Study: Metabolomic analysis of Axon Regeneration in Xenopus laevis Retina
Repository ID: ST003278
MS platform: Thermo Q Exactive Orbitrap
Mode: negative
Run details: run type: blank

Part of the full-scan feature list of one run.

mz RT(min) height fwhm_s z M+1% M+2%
200.1187 3.11 8.5e5 41 - - -
105.0180 3.11 7.8e5 18 - - -
159.8685 3.11 6.9e5 21 - - -
82.9528 3.11 6.0e5 28 - - -
90.9930 3.11 1.6e5 13 - - -
172.0906 3.11 1.5e5 44 - - -
156.0557 3.11 1.4e5 23 - - -
90.9865 3.11 6.6e4 10 - - -
132.8667 3.15 6.1e6 23 - - -
91.0040 3.15 1.1e6 13 - - -
82.9706 3.15 3.6e5 34 - - -
221.8001 3.15 3.1e5 41 - - -
137.0080 3.15 2.1e5 18 - - -
172.0910 3.15 2.1e5 31 - - -
131.0343 3.15 7.0e4 16 - - -
345.1833 3.15 5.8e4 69 - - -
134.8639 3.20 3.0e6 10 - - -
91.0253 3.20 2.8e5 10 - - -
91.0181 3.20 6.2e4 26 - - -
91.0023 3.24 1.2e8 10 1 2 -
112.9844 3.24 5.5e6 26 - - -
190.9278 3.24 3.1e5 28 - - -
90.9972 3.28 1.8e5 18 - - -
91.0023 3.33 1.6e8 10 - - -
90.9929 3.45 2.7e5 18 - - -
91.0022 3.50 2.3e8 13 - - -
286.0809 3.50 1.7e6 46 1 13 -
82.9528 3.50 9.9e5 18 - - -
235.0833 3.50 8.2e5 84 - - -
162.9814 3.50 2.5e5 54 - - -
128.9584 3.50 2.3e5 31 - - -
167.8358 3.50 1.8e5 54 - - -
231.0706 3.50 1.6e5 56 1 15 -
156.0557 3.50 1.3e5 23 - - -
298.9430 3.50 1.1e5 49 - - -
220.8137 3.50 9.3e4 15 - - -
381.1599 3.50 7.1e4 48 - - -
391.1888 3.50 6.7e4 18 - - -
173.0935 3.50 6.1e4 10 - - -
328.1279 3.50 5.2e4 38 - - -
162.9022 3.50 5.0e4 69 - - -
172.0636 3.50 4.7e4 13 - - -
91.0023 3.54 1.8e8 10 - - -
155.8731 3.54 5.2e6 49 - - -
158.9775 3.54 4.6e6 15 - - -
173.0905 3.54 4.6e6 46 - - -
197.8073 3.54 3.3e6 39 - - -
186.1029 3.54 9.5e5 46 - - -
159.8684 3.54 5.9e5 10 - - -
84.0077 3.54 1.3e5 28 - - -
336.0777 3.54 9.1e4 15 - - -
171.8310 3.54 7.1e4 31 - - -
91.0022 3.58 2.7e8 13 - - -
189.9308 3.58 1.6e6 18 - - -
190.9277 3.58 4.9e5 18 - - -
82.9706 3.58 4.1e5 13 - - -
221.8000 3.58 3.4e5 15 - - -
186.0012 3.58 2.5e5 74 - - -
105.9591 3.58 2.3e5 46 - - -
103.0136 3.58 1.8e5 41 - - -
215.1377 3.58 1.2e5 15 - - -
124.9538 3.58 1.0e5 56 - - -
218.8167 3.58 8.4e4 59 - - -
172.0806 3.58 7.0e4 41 - - -
139.0008 3.58 6.5e4 61 - - -
182.8736 3.58 6.1e4 28 - - -
172.0946 3.58 5.0e4 61 - - -
90.9792 3.62 4.0e5 13 - - -
90.9313 3.62 5.3e4 79 - - -
82.9528 3.71 1.0e6 10 - - -
90.5174 3.71 5.3e4 33 - - -
132.8639 3.71 4.7e4 20 - - -
91.0023 3.75 2.7e8 10 1 2 -
197.8072 3.75 4.1e6 13 - - -
164.8352 3.75 7.6e5 28 - - -
145.9406 3.75 3.1e5 31 - - -
150.9458 3.75 7.2e4 61 - - -
157.9666 3.75 6.4e4 33 - - -
90.9799 3.80 1.7e5 13 - - -
91.0022 3.84 3.0e8 10 1 3 1
172.0870 3.84 4.5e7 36 - - -
155.8731 3.84 5.3e6 48 - - -
218.0929 3.84 5.1e6 41 - - -
199.8043 3.84 1.9e6 48 1 3 -
82.9528 3.84 1.4e6 20 - - -
256.0493 3.84 1.3e6 48 1 12 -
178.8796 3.84 1.1e6 23 - - -
157.8701 3.84 8.3e5 36 - - -
159.8684 3.84 7.4e5 25 - - -
84.9498 3.84 4.4e5 53 - - -
174.0938 3.84 2.3e5 79 - - -
260.1403 3.84 1.5e5 48 - - -
259.0009 3.84 1.1e5 72 - - -
135.0036 3.84 7.5e4 25 - - -
226.9655 3.84 6.4e4 71 - - -
194.9879 3.84 6.3e4 112 - - -
107.9845 3.84 6.1e4 43 - - -
196.8420 3.84 5.3e4 36 - - -
220.0997 3.84 5.0e4 15 - - -
270.0651 3.84 4.8e4 31 - - -
132.8692 3.84 4.8e4 28 - - -
119.9748 3.84 4.7e4 46 - - -
158.9775 3.88 5.5e6 18 - - -
214.1344 3.88 9.1e5 97 - - -
172.0901 3.88 2.1e5 41 - - -
90.9866 3.88 1.4e5 23 - - -
148.0063 3.88 1.4e5 48 - - -
172.0920 3.88 1.4e5 28 - - -
68.9944 3.88 1.1e5 92 - - -
118.0133 3.88 7.8e4 38 - - -
421.2266 3.88 7.3e4 97 - - -
182.9878 3.88 5.7e4 69 - - -
132.8666 3.92 1.1e7 13 - - -
90.9866 3.92 1.8e5 20 - - -
91.0175 3.92 1.2e5 31 - - -
91.0927 3.92 7.2e4 61 - - -
91.0022 3.96 4.2e8 8 1 2 1
112.9843 3.96 6.6e6 41 - - -
80.9735 3.96 1.6e6 36 - - -
82.9706 3.96 6.9e5 23 - - -
258.0463 3.96 4.4e5 48 1 12 -
162.9814 3.96 2.9e5 64 - - -
91.9975 3.96 2.7e5 54 - - -
156.0557 3.96 1.7e5 51 - - -
89.0231 3.96 1.7e5 10 - - -
272.9589 3.96 1.2e5 46 - - -
244.9851 3.96 9.9e4 105 - - -
134.8638 4.01 4.8e6 25 - - -
159.9783 4.01 9.5e5 48 - - -
91.0109 4.01 6.4e5 18 - - -
90.9930 4.01 5.9e5 23 - - -
90.9901 4.01 2.3e5 25 - - -
148.9487 4.01 2.2e5 87 1 15 -
90.9776 4.01 1.9e5 10 - - -
169.8326 4.01 1.6e5 46 - - -
246.1245 4.01 1.3e5 61 - - -
148.9055 4.01 9.0e4 59 - - -
236.0867 4.01 8.5e4 46 - - -
172.0931 4.01 6.2e4 28 - - -
298.0964 4.01 6.1e4 18 - - -
211.0645 4.01 5.5e4 33 - - -
286.9745 4.01 5.1e4 23 - - -
91.0022 4.05 4.6e8 10 1 2 -
103.0136 4.05 4.8e5 61 - - -
137.0080 4.05 4.2e5 23 - - -
92.9734 4.05 1.4e5 64 - - -
117.0544 4.05 1.3e5 58 - - -
73.9692 4.05 7.6e4 56 - - -
138.9792 4.05 6.2e4 23 - - -
90.9933 4.09 9.8e5 10 - - -
91.0112 4.09 7.7e5 15 - - -
90.9980 4.09 4.4e5 30 - - -
90.9904 4.09 3.8e5 13 - - -
91.0137 4.09 3.7e5 18 - - -
172.0834 4.09 2.8e5 66 - - -
90.9970 4.09 2.7e5 23 - - -
90.9928 4.09 2.1e5 53 - - -
168.8354 4.09 9.8e4 30 - - -
228.9937 4.09 9.4e4 107 - - -
303.9118 4.09 9.3e4 66 - - -
134.0461 4.09 9.0e4 53 - - -
121.0283 4.09 8.8e4 56 - - -
172.8293 4.09 7.1e4 38 - - -
188.8604 4.09 7.1e4 51 - - -
206.0123 4.09 6.0e4 46 - - -
172.0267 4.09 5.0e4 74 - - -
187.0090 4.09 5.0e4 23 - - -
91.0022 4.13 5.3e8 8 1 2 -
158.9775 4.13 7.8e6 20 - - -
173.0904 4.13 4.7e6 64 - - -
189.9308 4.13 3.3e6 51 1 4 -
157.8713 4.13 1.9e6 30 - - -
160.9751 4.13 1.1e6 48 - - -
123.9009 4.13 1.1e6 48 - - -
221.8000 4.13 9.2e5 25 - - -
172.9933 4.13 8.8e5 46 1 13 15
223.7981 4.13 8.7e5 25 - - -
200.1186 4.13 8.0e5 71 - - -
159.8680 4.13 6.6e5 15 - - -
145.9406 4.13 5.4e5 25 - - -
225.7952 4.13 5.0e5 25 1 10 -
130.9825 4.13 4.7e5 48 1 12 15
88.0027 4.13 4.5e5 69 - - -
125.8991 4.13 4.2e5 48 - - -
128.9584 4.13 3.5e5 69 - - -
203.9465 4.13 3.5e5 41 - - -
172.0839 4.13 2.7e5 23 - - -
146.9073 4.13 2.6e5 48 - - -
135.9699 4.13 1.6e5 48 - - -
170.8323 4.13 1.5e5 30 - - -
127.8961 4.13 1.5e5 38 - - -
170.8699 4.13 1.4e5 64 - - -
232.1087 4.13 1.3e5 51 - - -
176.8164 4.13 1.3e5 48 - - -
187.1062 4.13 1.1e5 48 - - -
186.8633 4.13 9.1e4 59 - - -
114.9874 4.13 8.8e4 46 - - -
132.8693 4.13 6.9e4 38 - - -
381.0566 4.13 6.8e4 61 - - -
178.9765 4.13 6.7e4 84 - - -
